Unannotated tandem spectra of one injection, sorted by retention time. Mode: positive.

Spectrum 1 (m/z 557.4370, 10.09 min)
m/e|height
165.126|6
184.067|6
355.060|5
460.355|5
487.417|6
500.383|6
515.351|6
555.358|5
555.567|5
557.438|100

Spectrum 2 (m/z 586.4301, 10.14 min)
m/e|height
139.071|17
149.056|17
167.067|19
181.047|21
193.046|18
195.062|23
211.057|31
213.074|100
214.077|22
253.068|21

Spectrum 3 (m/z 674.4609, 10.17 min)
m/e|height
237.071|24
239.087|26
294.130|34
295.135|16
335.216|24
336.222|17
391.277|22
421.250|18
671.470|26
674.462|100

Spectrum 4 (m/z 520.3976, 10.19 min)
m/e|height
191.102|20
209.110|22
232.132|25
237.106|14
250.141|100
251.145|15
278.138|43
296.152|28
408.275|25
520.398|44

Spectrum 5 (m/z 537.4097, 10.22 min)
m/e|height
137.058|13
177.063|13
217.157|12
252.269|14
255.153|25
264.270|15
282.279|34
299.298|11
318.801|12
537.413|100

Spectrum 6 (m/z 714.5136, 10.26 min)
m/e|height
149.128|27
184.069|92
185.069|25
225.072|26
249.073|25
269.100|24
307.074|27
575.500|46
577.519|100
578.515|24

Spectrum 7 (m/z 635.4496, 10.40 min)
m/e|height
116.107|19
122.099|25
124.081|18
243.113|18
264.263|37
294.147|21
521.308|57
632.628|18
633.430|46
635.450|100

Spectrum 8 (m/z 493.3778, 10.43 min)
m/e|height
133.064|13
181.044|18
309.096|17
388.351|15
405.324|100
433.319|58
434.319|35
451.331|40
452.337|14
454.329|20

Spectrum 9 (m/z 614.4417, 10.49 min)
m/e|height
202.117|6
221.081|8
237.102|6
239.092|12
369.361|6
390.182|12
502.311|46
503.314|9
558.372|9
614.439|100

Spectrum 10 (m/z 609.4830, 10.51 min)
m/e|height
121.061|29
147.114|12
174.126|28
177.125|11
204.135|89
205.139|32
221.110|11
248.125|19
276.121|100
277.124|23

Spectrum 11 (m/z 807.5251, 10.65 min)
m/e|height
146.979|23
184.071|100
623.497|18
626.532|17
746.475|20
747.494|29
749.511|23
804.554|18
805.510|38
807.527|52

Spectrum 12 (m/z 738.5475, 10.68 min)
m/e|height
184.070|22
185.070|4
313.275|9
330.124|3
349.151|3
506.328|4
599.506|13
600.505|3
735.568|3
738.547|100

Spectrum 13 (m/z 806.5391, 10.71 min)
m/e|height
146.976|38
184.068|100
738.547|93
739.550|61
739.669|22
740.555|24
747.491|41
748.498|20
804.548|19
806.534|22

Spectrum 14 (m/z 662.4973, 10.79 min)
m/e|height
311.291|20
459.875|14
492.329|16
548.357|15
549.357|19
551.361|21
552.351|26
660.481|17
660.652|17
662.494|100

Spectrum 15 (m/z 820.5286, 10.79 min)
m/e|height
184.074|22
283.116|25
323.113|20
636.619|19
762.522|22
816.588|28
817.470|20
817.564|24
818.545|19
820.530|100

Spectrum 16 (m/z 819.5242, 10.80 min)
m/e|height
184.072|31
265.271|19
323.112|14
325.125|10
617.604|10
635.613|14
759.499|17
816.564|34
817.563|30
819.521|100

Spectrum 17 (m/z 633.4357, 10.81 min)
m/e|height
105.064|15
222.047|13
265.120|16
371.156|14
409.185|15
461.343|13
521.311|32
522.305|20
523.320|13
633.432|100

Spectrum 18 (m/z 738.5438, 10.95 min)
m/e|height
184.070|63
297.098|19
313.268|19
599.499|27
619.409|17
674.463|25
734.487|77
735.493|100
736.498|53
738.548|54

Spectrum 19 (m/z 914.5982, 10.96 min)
m/e|height
89.058|18
169.037|14
314.180|18
330.182|15
378.189|21
379.222|14
418.179|15
419.191|15
910.804|14
914.598|100

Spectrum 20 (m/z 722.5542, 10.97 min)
m/e|height
184.070|23
244.124|19
290.134|32
294.137|21
316.115|31
318.133|22
336.144|26
542.487|37
666.483|23
722.553|100

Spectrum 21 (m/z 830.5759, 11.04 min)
m/e|height
177.113|8
279.086|10
295.117|17
355.143|8
374.147|10
647.493|12
768.563|10
770.625|9
828.558|100
830.568|78

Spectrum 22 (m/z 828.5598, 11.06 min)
m/e|height
101.066|9
277.103|12
295.112|10
332.147|10
334.165|30
335.168|17
374.158|14
464.296|9
717.429|11
828.560|100

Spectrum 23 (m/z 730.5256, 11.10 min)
m/e|height
184.072|74
215.066|27
233.079|26
239.089|79
279.085|100
297.097|60
353.159|56
391.280|58
673.470|36
730.526|96

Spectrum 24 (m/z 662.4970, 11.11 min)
m/e|height
109.100|11
264.266|15
327.335|10
337.160|10
507.902|11
550.373|13
551.366|11
659.433|10
660.456|14
662.497|100

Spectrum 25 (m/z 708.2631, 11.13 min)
m/e|height
184.070|38
641.515|23
642.511|25
667.239|100
668.243|40
669.239|72
670.235|35
687.240|10
706.537|13
708.255|21

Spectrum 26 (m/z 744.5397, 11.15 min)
m/e|height
184.068|16
205.083|17
251.088|26
269.101|20
603.533|62
604.541|15
632.411|11
633.426|11
742.519|81
744.538|100

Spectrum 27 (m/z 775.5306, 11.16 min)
m/e|height
87.039|27
206.136|17
215.169|14
222.115|16
597.482|23
663.406|15
664.415|22
772.580|16
773.518|20
775.537|100

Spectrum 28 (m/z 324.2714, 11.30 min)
m/e|height
101.060|11
124.080|12
132.079|13
201.107|14
207.134|14
210.094|11
215.135|13
224.156|13
265.142|13
324.272|100

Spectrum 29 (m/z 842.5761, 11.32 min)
m/e|height
118.110|14
124.083|18
259.130|17
273.109|14
318.159|21
346.166|31
365.180|18
409.226|17
783.552|14
842.574|100

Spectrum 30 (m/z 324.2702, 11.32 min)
m/e|height
99.007|27
100.009|16
112.020|12
113.024|13
116.955|13
175.090|16
176.112|10
186.215|11
322.162|10
324.269|100

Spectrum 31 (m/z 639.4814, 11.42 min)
m/e|height
151.072|25
161.054|18
179.065|22
207.062|37
211.060|18
225.073|100
226.082|25
253.069|18
264.120|22
311.296|34

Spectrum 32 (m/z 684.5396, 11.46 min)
m/e|height
207.030|49
221.082|34
225.072|100
239.092|34
355.071|63
359.029|57
360.027|42
429.091|34
430.090|42
489.055|34

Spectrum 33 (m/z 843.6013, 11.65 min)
m/e|height
184.069|15
205.141|13
229.138|14
666.625|16
671.270|13
762.626|14
783.487|13
784.573|14
788.514|18
843.598|100

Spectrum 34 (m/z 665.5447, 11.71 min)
m/e|height
174.125|15
202.118|12
204.135|48
205.139|14
248.126|11
276.119|100
277.126|17
294.128|28
295.132|13
663.481|13

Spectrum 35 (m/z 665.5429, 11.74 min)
m/e|height
121.061|12
174.128|12
202.119|13
204.135|72
232.132|9
248.124|13
250.145|10
276.120|100
277.122|18
294.130|25

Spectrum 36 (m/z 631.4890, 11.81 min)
m/e|height
319.224|21
418.246|23
474.307|43
475.315|21
530.370|68
532.368|20
575.421|25
587.433|27
588.420|18
631.484|100

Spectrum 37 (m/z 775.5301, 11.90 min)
m/e|height
80.942|12
184.072|32
265.081|15
267.087|14
307.078|12
577.515|11
638.572|9
773.551|10
773.589|17
775.529|100

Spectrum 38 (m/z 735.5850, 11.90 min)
m/e|height
120.965|20
164.003|32
184.070|67
391.255|100
392.261|29
409.270|29
521.393|52
575.504|21
598.488|21
735.579|35

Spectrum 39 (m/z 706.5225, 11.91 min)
m/e|height
124.993|11
184.070|100
185.075|15
186.141|11
417.247|11
538.389|11
582.211|11
594.390|17
703.647|11
706.516|24

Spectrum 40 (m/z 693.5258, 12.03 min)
m/e|height
149.090|15
309.029|18
399.143|15
511.261|20
576.490|18
623.384|46
679.557|19
691.464|20
691.591|18
693.523|100

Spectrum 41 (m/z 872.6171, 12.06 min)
m/e|height
121.064|20
306.109|27
323.113|100
324.111|30
379.173|37
397.184|24
510.313|28
812.594|29
870.614|70
872.622|98

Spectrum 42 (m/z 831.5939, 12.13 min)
m/e|height
116.077|19
146.976|24
165.929|16
645.484|24
760.478|18
762.511|19
770.573|19
775.520|20
828.558|16
831.592|100

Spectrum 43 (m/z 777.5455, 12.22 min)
m/e|height
146.979|30
184.073|23
222.082|20
575.510|19
597.479|32
721.474|24
722.480|16
775.524|83
775.637|19
777.543|100

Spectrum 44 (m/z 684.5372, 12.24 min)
m/e|height
113.129|24
149.060|16
221.041|50
239.051|100
241.068|19
257.065|45
295.115|31
296.118|19
313.124|18
351.177|17

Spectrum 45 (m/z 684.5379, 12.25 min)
m/e|height
177.051|16
195.064|18
211.057|11
221.044|18
239.052|100
240.056|21
266.996|8
295.127|13
313.126|17
577.372|11

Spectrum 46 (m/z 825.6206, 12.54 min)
m/e|height
146.973|19
207.999|12
220.031|13
264.320|12
315.965|11
645.504|14
646.602|12
760.479|19
822.639|100
823.643|54

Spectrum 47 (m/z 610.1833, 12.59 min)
m/e|height
149.041|30
221.082|31
222.079|30
239.092|31
266.992|41
285.005|28
299.058|32
355.068|100
356.068|44
357.063|19

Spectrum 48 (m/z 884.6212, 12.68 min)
m/e|height
118.086|11
124.086|10
196.992|10
305.968|10
307.083|14
374.159|15
375.156|17
448.225|25
772.487|12
884.624|100

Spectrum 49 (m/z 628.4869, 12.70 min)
m/e|height
560.500|100
561.501|53
562.504|12

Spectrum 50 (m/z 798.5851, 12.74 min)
m/e|height
188.099|12
215.155|14
264.266|28
266.857|13
305.162|17
327.151|13
459.260|13
560.501|56
561.501|23
798.582|100

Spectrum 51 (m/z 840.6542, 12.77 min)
m/e|height
106.949|14
235.091|19
279.083|100
297.096|89
298.091|25
336.135|26
521.339|15
561.510|15
703.513|17
780.543|24

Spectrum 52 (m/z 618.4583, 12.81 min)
m/e|height
80.958|15
133.084|15
229.147|14
255.005|13
264.265|14
353.179|13
540.013|14
560.503|100
561.498|39
615.589|23

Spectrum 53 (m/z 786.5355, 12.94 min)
m/e|height
101.064|11
124.083|100
125.077|12
184.071|62
184.101|8
353.148|8
561.503|10
648.520|9
783.500|9
784.570|12

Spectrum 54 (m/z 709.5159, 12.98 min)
m/e|height
495.269|62
496.269|33
551.332|100
552.333|62
607.390|97
608.395|53
639.500|18
663.455|100
664.457|47
665.461|18

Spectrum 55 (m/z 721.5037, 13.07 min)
m/e|height
495.259|6
542.488|8
551.321|12
577.528|7
607.389|17
608.388|10
663.452|21
666.484|7
685.430|100
686.430|10

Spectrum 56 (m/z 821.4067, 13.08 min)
m/e|height
89.058|14
155.097|14
155.117|21
156.111|20
161.103|16
162.095|27
279.084|14
685.432|100
686.437|34
760.478|31

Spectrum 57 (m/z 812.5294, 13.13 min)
m/e|height
146.976|8
147.085|9
148.083|21
149.080|11
150.099|37
152.080|13
184.069|100
207.993|10
809.608|9
810.616|10

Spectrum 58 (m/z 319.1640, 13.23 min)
m/e|height
132.065|11
185.114|12
192.098|12
213.111|20
236.098|16
255.080|13
262.128|12
276.139|12
317.192|12
319.163|100

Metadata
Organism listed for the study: Homo sapiens
Instrument: maXis
Preparation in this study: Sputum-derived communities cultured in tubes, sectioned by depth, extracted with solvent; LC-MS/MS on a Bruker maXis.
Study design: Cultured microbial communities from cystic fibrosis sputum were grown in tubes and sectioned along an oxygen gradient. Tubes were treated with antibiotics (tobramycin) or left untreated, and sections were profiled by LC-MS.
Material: sputum culture section
Treatment: untreated
Title: 3D WinCF Tubes
